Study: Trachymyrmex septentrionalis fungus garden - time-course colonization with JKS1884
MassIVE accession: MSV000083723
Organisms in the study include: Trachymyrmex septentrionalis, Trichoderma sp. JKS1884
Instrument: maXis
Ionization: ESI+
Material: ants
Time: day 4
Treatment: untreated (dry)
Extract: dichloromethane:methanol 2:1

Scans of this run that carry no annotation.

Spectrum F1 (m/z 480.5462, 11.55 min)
480.5469   100%; 356.3885   12%; 282.3167   6%; 357.3864   4%; 338.3762   3%; 256.3028   3%; 328.3449   3%; 228.2308   3%; 300.3279   2%; 228.2625   2%
296.3288   2%; 284.3371   2%; 257.3027   1%; 256.2606   1%

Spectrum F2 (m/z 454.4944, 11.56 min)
452.5162   100%; 300.3237   24%; 284.3379   19%; 282.3097   14%; 285.3326   13%; 338.3878   8%; 147.1142   7%; 414.3278   7%; 181.1119   7%; 304.9738   6%
342.3603   6%; 339.3906   6%; 209.0826   6%; 370.4169   6%

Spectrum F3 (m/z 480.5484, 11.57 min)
480.5483   100%; 356.3891   10%; 357.3899   6%; 282.3133   5%; 256.2971   4%; 256.2605   2%; 312.3625   2%; 328.3581   2%; 370.3602   2%; 228.2290   2%
300.3206   2%; 284.3430   2%; 239.2409   2%; 229.2716   1%

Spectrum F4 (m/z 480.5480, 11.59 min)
480.5489   100%; 356.3866   15%; 256.2999   7%; 357.3928   5%; 228.2712   4%; 338.3759   4%; 282.3138   3%; 352.3928   2%; 178.1237   2%; 462.4962   2%
392.4229   2%; 478.5188   2%; 175.0258   2%; 246.9851   2%

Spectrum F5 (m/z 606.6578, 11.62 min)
606.6575   100%; 267.2688   6%; 296.3348   5%; 340.3958   5%; 328.3564   4%; 604.6453   4%; 352.3944   3%; 271.3205   3%; 111.1223   3%; 357.3807   3%
542.3055   2%; 284.3299   2%; 604.4961   2%; 324.3263   2%

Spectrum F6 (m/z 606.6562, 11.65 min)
606.6556   100%; 296.3275   8%; 323.3273   8%; 354.3694   7%; 282.3220   5%; 267.2670   5%; 590.6570   5%; 327.3357   5%; 328.3476   4%; 352.3952   4%
604.5815   4%; 326.3787   3%; 604.4595   3%; 604.6509   3%

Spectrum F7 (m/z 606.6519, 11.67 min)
606.6523   100%; 352.3883   7%; 604.6329   7%; 282.3116   7%; 323.3380   6%; 354.3717   5%; 340.3985   4%; 137.1365   4%; 356.3853   4%; 590.6418   3%
328.3480   3%; 267.2812   3%; 270.0121   3%; 251.1263   3%

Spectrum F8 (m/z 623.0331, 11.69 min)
540.0069   100%; 623.0264   84%; 300.3268   67%; 393.9714   34%; 477.9832   32%; 475.9917   29%; 620.7018   27%; 558.0145   25%; 541.0083   24%; 300.2902   21%
301.3297   20%; 282.2747   18%; 289.9348   15%; 457.9818   15%

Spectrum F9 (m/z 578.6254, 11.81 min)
578.6227   100%; 300.3274   22%; 296.3285   19%; 562.6237   12%; 324.3585   11%; 576.6395   11%; 270.3146   10%; 284.3315   9%; 282.3163   9%; 267.2719   9%
301.3241   8%; 326.3688   6%; 295.2896   6%; 142.1574   6%

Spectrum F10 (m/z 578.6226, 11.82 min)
578.6227   100%; 300.3239   25%; 576.6364   19%; 326.3675   14%; 324.3609   13%; 267.2651   8%; 295.2961   7%; 239.2350   7%; 270.3144   7%; 296.3325   7%
325.3604   6%; 268.2966   6%; 270.2763   6%; 562.6231   6%

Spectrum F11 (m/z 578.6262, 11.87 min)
578.6251   100%; 300.3295   11%; 324.3643   10%; 352.3938   9%; 268.2968   9%; 576.6455   7%; 326.3871   6%; 576.4070   5%; 239.2392   5%; 111.1216   5%
297.2797   5%; 295.2938   4%; 267.2781   4%; 296.3371   4%

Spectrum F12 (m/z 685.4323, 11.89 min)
685.4344   100%; 118.0554   12%; 683.4423   8%; 245.1140   7%; 627.6245   6%; 487.3580   6%; 158.9676   6%

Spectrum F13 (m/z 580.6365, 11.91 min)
578.6236   100%; 580.6324   56%; 296.3298   22%; 300.3250   20%; 324.3629   11%; 282.2784   8%; 301.3387   7%; 284.3394   7%; 563.6353   5%; 328.3513   5%
577.6065   4%; 268.2754   4%; 338.3862   4%; 325.3690   4%

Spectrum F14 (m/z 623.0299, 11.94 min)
300.3275   100%; 540.0011   74%; 623.0336   71%; 477.9865   35%; 620.7176   33%; 620.6826   24%; 558.0175   23%; 282.2783   23%; 331.9496   19%; 393.9729   18%
621.4263   17%; 541.0051   16%; 289.9460   14%; 605.6252   14%

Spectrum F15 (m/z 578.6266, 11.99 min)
578.6236   100%; 300.3242   29%; 267.2699   20%; 296.3362   17%; 324.3542   13%; 352.3891   12%; 270.3149   12%; 576.6423   11%; 323.3296   11%; 313.3671   10%
563.6252   9%; 576.5059   8%; 268.2933   7%; 295.2943   7%

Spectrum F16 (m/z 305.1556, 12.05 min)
305.1558   100%; 140.1465   3%; 231.9578   3%; 205.0771   3%; 261.1719   3%; 217.0161   3%

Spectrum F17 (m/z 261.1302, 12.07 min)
261.1326   100%; 161.1048   6%; 183.0878   5%

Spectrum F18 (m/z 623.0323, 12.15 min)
623.0333   100%; 540.0057   98%; 558.0179   42%; 477.9900   38%; 393.9707   29%; 475.9954   28%; 455.9881   23%; 415.9732   17%; 413.9767   13%; 541.0043   13%
351.9600   12%; 457.9754   7%; 289.9410   7%; 331.9521   6%

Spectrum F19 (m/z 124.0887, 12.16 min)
124.0897   100%; 122.0990   13%; 108.0690   7%; 107.0729   6%; 120.0831   5%

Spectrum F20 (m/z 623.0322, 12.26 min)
540.0051   100%; 623.0330   100%; 477.9860   40%; 558.0176   38%; 475.9914   23%; 393.9714   21%; 455.9844   20%; 413.9754   16%; 415.9745   16%; 541.0073   12%
331.9515   10%; 289.9431   9%; 351.9584   8%; 478.9918   7%

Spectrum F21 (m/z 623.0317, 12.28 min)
540.0061   100%; 623.0341   93%; 477.9883   40%; 558.0156   32%; 475.9945   24%; 393.9707   24%; 455.9880   18%; 413.9780   14%; 331.9529   12%; 415.9731   11%
541.0053   11%; 457.9833   7%; 351.9581   7%; 478.9869   5%

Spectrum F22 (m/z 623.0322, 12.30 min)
540.0064   100%; 623.0325   90%; 477.9894   33%; 558.0161   31%; 393.9697   22%; 475.9938   21%; 455.9851   19%; 413.9766   15%; 415.9695   12%; 331.9546   12%
351.9592   11%; 289.9422   9%; 541.0046   8%; 457.9837   8%

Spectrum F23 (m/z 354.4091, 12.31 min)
354.4076   100%; 230.1415   28%; 254.1474   7%; 184.0748   7%; 148.0853   7%; 172.0912   6%; 258.1809   5%; 131.0618   5%; 231.1394   5%; 213.1130   4%
166.1040   4%; 108.0494   3%; 254.2844   3%; 312.2938   3%

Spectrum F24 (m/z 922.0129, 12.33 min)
922.0145   100%; 226.9503   11%; 325.0156   5%; 123.1174   4%; 677.9731   4%; 133.0826   4%; 158.9649   4%; 185.0782   4%; 171.0718   3%; 788.5128   3%
344.1364   3%; 302.9675   3%; 856.6146   3%; 511.7430   3%

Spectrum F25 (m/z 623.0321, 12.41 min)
540.0059   100%; 623.0318   88%; 558.0168   40%; 477.9875   38%; 393.9691   25%; 475.9942   24%; 455.9879   19%; 413.9767   15%; 415.9714   15%; 331.9534   12%
541.0102   12%; 351.9592   9%; 289.9423   8%; 457.9832   7%

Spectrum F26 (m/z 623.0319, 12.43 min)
540.0058   100%; 623.0324   89%; 477.9886   40%; 558.0161   32%; 475.9928   25%; 393.9699   24%; 455.9871   21%; 413.9755   16%; 415.9713   16%; 331.9520   12%
541.0094   11%; 351.9596   9%; 289.9424   8%; 457.9818   7%

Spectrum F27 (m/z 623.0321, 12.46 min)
623.0316   100%; 540.0048   93%; 477.9884   35%; 558.0164   32%; 475.9944   19%; 393.9700   19%; 455.9859   17%; 413.9760   14%; 415.9740   13%; 331.9531   10%
541.0087   10%; 351.9600   7%; 289.9439   6%; 457.9803   6%

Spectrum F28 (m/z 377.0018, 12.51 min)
133.9711   100%; 151.9811   46%; 115.9596   22%; 131.9748   18%; 210.9188   16%; 295.9784   15%; 373.9664   14%; 226.8905   13%; 332.8612   11%; 308.9758   11%
368.3493   11%; 278.2979   9%; 296.8378   9%; 265.8457   8%

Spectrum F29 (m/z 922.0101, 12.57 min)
922.0109   100%; 622.0250   11%; 301.1414   5%; 789.9943   3%; 284.9231   3%; 175.9642   2%; 677.9714   2%; 178.9642   2%; 266.9059   2%; 282.8878   2%
666.0179   2%; 790.9896   2%; 289.9579   2%; 316.8639   2%

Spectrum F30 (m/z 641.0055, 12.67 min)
602.0235   100%; 622.0278   21%; 641.0021   13%; 603.0430   12%; 475.9887   11%; 539.9987   11%; 601.9604   10%; 472.7683   10%; 250.9347   10%; 604.0370   9%
304.9484   7%; 125.9927   7%; 563.0247   7%; 432.6854   7%

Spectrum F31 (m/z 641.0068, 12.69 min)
602.0247   100%; 250.9363   11%; 540.0088   11%; 603.0218   10%; 214.9267   10%; 582.0103   10%; 583.0218   9%; 435.9879   9%; 517.9979   9%; 622.0402   8%
602.2819   7%; 493.3010   6%; 508.7447   6%; 540.9977   6%

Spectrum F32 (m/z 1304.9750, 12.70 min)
701.9616   100%; 703.9558   46%; 1304.9656   29%; 622.0338   29%; 683.9499   25%; 702.9663   15%; 685.9637   11%; 711.9528   8%; 712.9832   7%; 724.9815   7%
606.6743   6%; 874.1785   6%; 623.0267   5%; 297.9563   5%

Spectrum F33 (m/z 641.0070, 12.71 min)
602.0229   100%; 622.0337   34%; 603.0239   25%; 540.0055   11%; 250.9839   11%; 339.8598   10%; 505.8062   9%; 370.8048   7%; 493.7190   7%; 513.7650   7%
238.9027   7%; 463.7376   7%; 357.0184   7%; 562.0072   7%

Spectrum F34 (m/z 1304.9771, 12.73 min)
701.9632   100%; 703.9604   54%; 622.0294   31%; 1304.9835   27%; 702.9625   19%; 683.9510   13%; 711.9404   12%; 686.9652   7%; 839.8613   7%; 685.9469   7%
704.9651   6%; 323.9361   6%; 260.9836   5%; 623.0251   5%

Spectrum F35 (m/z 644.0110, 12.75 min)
644.0175   100%; 602.0219   52%; 622.0223   16%; 603.0374   11%; 582.0086   9%; 637.9802   9%; 638.9896   8%; 517.7947   8%; 520.0084   8%; 639.9800   8%
123.0105   8%; 328.9971   8%; 538.0162   7%; 519.0411   7%

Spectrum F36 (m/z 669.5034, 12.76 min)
622.0302   100%; 602.0204   21%; 623.0297   14%; 540.0176   7%; 603.0192   5%

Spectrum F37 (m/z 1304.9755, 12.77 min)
701.9603   100%; 703.9588   34%; 622.0249   21%; 702.9652   17%; 1304.9833   17%; 683.9479   10%; 711.9603   7%; 886.7029   5%; 713.9166   5%; 725.0164   5%
621.7906   5%; 605.6838   4%; 704.9808   4%; 912.2014   4%

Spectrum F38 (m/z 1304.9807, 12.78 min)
701.9594   100%; 703.9583   52%; 1304.9855   27%; 683.9546   20%; 622.0384   18%; 704.9541   17%; 702.9616   16%; 685.9818   9%; 630.3643   7%; 705.9922   7%
711.9348   6%; 621.9778   6%; 926.1675   6%; 623.0172   5%

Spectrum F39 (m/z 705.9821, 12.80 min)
644.0087   100%; 705.9850   33%; 602.0224   30%; 622.0274   15%; 622.0812   10%; 582.0203   10%; 685.9800   9%; 645.0196   9%; 621.9883   8%; 533.7469   7%
362.8719   7%; 321.9555   7%; 384.3666   6%; 444.0644   6%

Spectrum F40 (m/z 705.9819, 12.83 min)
644.0103   100%; 705.9741   31%; 602.0225   22%; 622.0236   21%; 645.0162   19%; 540.0140   6%; 266.9276   6%; 430.1876   5%; 329.7865   5%; 308.9296   5%
669.3275   5%; 134.9742   4%; 660.9922   4%; 497.9249   4%

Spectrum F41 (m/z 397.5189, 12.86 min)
133.9717   100%; 151.9813   61%; 115.9622   52%; 131.9739   25%; 393.9716   17%; 318.9808   12%; 113.9648   11%; 247.9394   10%; 331.2132   9%; 373.9524   9%
298.9702   8%; 371.9643   8%; 395.9591   8%; 290.9281   7%

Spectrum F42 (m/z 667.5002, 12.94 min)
622.0290   100%; 623.0280   11%; 602.0323   11%; 540.0026   10%; 393.9751   3%

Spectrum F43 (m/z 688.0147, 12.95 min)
602.0188   100%; 540.0048   63%; 582.0138   18%; 648.9858   16%; 603.0383   12%; 351.9561   8%; 622.0354   8%; 477.9836   8%; 478.9887   7%; 541.0145   7%
675.9374   7%; 649.9816   7%; 393.9610   6%; 457.9988   6%

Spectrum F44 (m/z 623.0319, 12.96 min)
540.0059   100%; 623.0320   94%; 477.9887   40%; 558.0173   35%; 475.9923   23%; 393.9701   22%; 455.9873   17%; 413.9762   15%; 415.9713   13%; 331.9529   13%
541.0072   12%; 351.9602   9%; 457.9841   7%; 289.9429   7%

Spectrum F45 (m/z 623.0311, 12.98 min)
540.0056   100%; 623.0313   98%; 477.9883   41%; 558.0157   34%; 475.9933   23%; 393.9683   21%; 455.9857   20%; 413.9758   16%; 415.9718   14%; 541.0084   12%
331.9532   12%; 351.9600   9%; 289.9424   7%; 457.9818   7%

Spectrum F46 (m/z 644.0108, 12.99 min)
644.0131   100%; 602.0287   69%; 518.0079   19%; 582.0175   15%; 456.0012   13%; 617.9806   10%; 603.0201   8%; 639.9656   7%; 344.9425   7%; 536.3486   6%
507.2697   6%; 362.9548   6%; 539.9944   6%; 558.0413   6%

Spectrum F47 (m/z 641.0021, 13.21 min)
602.0220   100%; 603.0242   13%; 582.0027   8%; 582.0325   7%; 455.9821   7%; 540.0082   7%; 456.9929   6%; 328.9555   5%; 586.3604   5%; 601.7876   5%
123.9917   4%; 602.9686   4%; 422.1580   4%; 453.9510   4%

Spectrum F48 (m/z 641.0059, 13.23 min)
602.0219   100%; 603.0223   14%; 582.0168   12%; 518.0099   8%; 641.0066   7%; 495.6939   6%; 539.9963   6%; 538.0074   5%; 540.9812   5%; 278.2437   5%
460.1091   5%; 604.0439   5%; 385.9346   5%; 519.0095   5%

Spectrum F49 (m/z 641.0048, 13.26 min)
602.0225   100%; 603.0319   24%; 582.0109   9%; 518.0012   9%; 333.9514   8%; 622.0547   7%; 641.0068   7%; 470.0210   4%; 637.9624   4%; 538.0134   4%
476.0043   4%; 617.9674   4%; 479.9865   4%; 311.9353   4%

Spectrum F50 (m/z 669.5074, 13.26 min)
622.0300   100%; 623.0324   20%; 602.0262   16%; 648.9971   7%; 539.9950   5%; 621.9465   4%; 603.0352   4%; 624.0317   3%

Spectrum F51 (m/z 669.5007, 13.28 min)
622.0294   100%; 602.0271   22%; 623.0312   17%; 582.0302   6%; 603.0458   4%; 624.0510   4%

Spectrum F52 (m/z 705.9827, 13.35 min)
644.0105   100%; 602.0214   42%; 705.9869   39%; 645.0168   21%; 622.0073   12%; 582.0089   11%; 561.9998   11%; 231.9060   6%; 520.0167   6%; 623.0636   6%
189.0447   5%; 538.0044   5%; 439.1933   5%; 645.9974   5%

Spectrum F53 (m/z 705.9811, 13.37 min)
644.0102   100%; 602.0297   31%; 705.9828   27%; 645.0078   16%; 685.9710   10%; 582.0082   10%; 603.0118   7%; 622.0230   6%; 299.0432   5%; 637.9920   5%
386.9975   5%; 281.1092   5%; 521.9865   5%; 205.0459   4%

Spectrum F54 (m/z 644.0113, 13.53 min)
644.0135   100%; 602.0237   53%; 393.9672   10%; 455.9856   10%; 540.0020   8%; 603.0251   7%; 581.9859   7%; 335.9723   7%; 639.9532   7%; 617.9681   6%
186.9675   6%; 531.1949   6%; 410.8179   6%; 637.9589   6%

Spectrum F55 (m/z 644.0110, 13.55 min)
644.0101   100%; 602.0219   80%; 603.0278   17%; 582.0219   16%; 518.0076   12%; 540.0131   11%; 597.9678   10%; 270.9882   9%; 622.0136   8%; 124.0041   8%
640.9922   7%; 637.9678   6%; 373.9651   6%; 542.0128   6%

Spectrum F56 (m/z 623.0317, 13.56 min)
623.0309   100%; 540.0054   94%; 477.9884   37%; 558.0146   30%; 393.9700   20%; 475.9933   19%; 455.9862   18%; 415.9721   14%; 413.9754   14%; 541.0073   12%
331.9519   8%; 351.9586   8%; 289.9426   5%; 457.9825   5%

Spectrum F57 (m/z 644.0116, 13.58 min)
602.0217   100%; 644.0092   96%; 582.0217   14%; 518.0052   12%; 540.0069   11%; 522.0281   10%; 561.9914   10%; 639.9749   8%; 394.0067   7%; 603.0109   6%
501.9813   6%; 331.0176   6%; 371.9711   6%; 572.1001   6%

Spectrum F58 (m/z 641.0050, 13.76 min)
602.0249   100%; 603.0246   15%; 582.0200   12%; 641.0010   10%; 455.9830   5%; 619.9665   5%; 371.9683   4%; 562.0060   4%; 559.2040   4%; 518.0010   4%
509.9459   4%; 604.0315   3%; 539.0064   3%; 539.9918   3%

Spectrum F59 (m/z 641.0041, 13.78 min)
602.0248   100%; 603.0267   23%; 641.0037   21%; 637.9884   10%; 622.0196   9%; 582.0155   8%; 539.9982   7%; 455.9771   6%; 393.9672   6%; 538.0193   5%
319.0015   5%; 583.0147   5%; 353.9656   5%; 518.0101   4%

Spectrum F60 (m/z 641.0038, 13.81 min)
602.0253   100%; 603.0262   17%; 540.0141   11%; 640.9989   9%; 518.0013   8%; 582.0262   6%; 617.9567   5%; 475.9926   4%; 542.0045   4%; 516.8622   3%
337.1985   3%

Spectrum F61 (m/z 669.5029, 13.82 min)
622.0301   100%; 623.0270   19%; 602.0234   11%; 540.0195   7%; 582.0186   6%; 393.9622   6%; 621.9520   5%; 624.0419   5%; 667.0240   5%; 649.4885   4%

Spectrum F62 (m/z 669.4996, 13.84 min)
622.0295   100%; 602.0279   18%; 623.0388   10%; 540.0015   9%; 603.0236   7%; 624.0315   7%; 480.8389   5%; 478.9908   4%; 431.7869   4%; 435.9958   4%
440.8382   3%

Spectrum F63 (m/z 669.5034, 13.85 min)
622.0308   100%; 623.0352   17%; 602.0318   11%; 621.9612   7%; 641.0224   6%; 539.9974   6%; 624.0267   5%; 603.0225   5%; 438.8332   4%; 477.9650   4%
280.9544   3%; 208.9606   3%; 601.9828   3%

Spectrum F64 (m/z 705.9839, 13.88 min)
644.0095   100%; 705.9863   66%; 602.0254   24%; 645.0209   18%; 678.0009   12%; 622.0303   11%; 603.0355   8%; 703.9808   8%; 643.9446   7%; 582.0012   6%
685.9719   6%; 518.0035   5%; 583.0096   5%

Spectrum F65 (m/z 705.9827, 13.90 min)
644.0089   100%; 705.9851   51%; 602.0229   45%; 645.0139   15%; 622.0155   14%; 582.0114   9%; 685.9688   8%; 617.9984   7%; 518.0068   6%; 703.9872   6%
138.9959   5%; 274.9311   5%; 552.9673   5%; 621.9136   5%

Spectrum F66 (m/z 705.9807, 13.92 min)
644.0141   100%; 602.0249   54%; 705.9814   44%; 685.9836   15%; 645.0250   14%; 582.0209   9%; 622.0270   8%; 704.0036   7%; 677.9869   6%; 639.9813   5%
665.9501   5%; 621.9961   5%; 603.0273   5%; 120.9900   5%

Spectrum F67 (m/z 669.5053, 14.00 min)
622.0311   100%; 623.0239   22%; 602.0215   17%; 540.0070   15%; 621.9492   8%; 603.0205   6%; 628.9637   5%; 551.9346   5%; 624.0325   4%; 351.9409   4%
477.9806   4%; 424.8224   4%; 187.0134   4%; 240.8696   4%
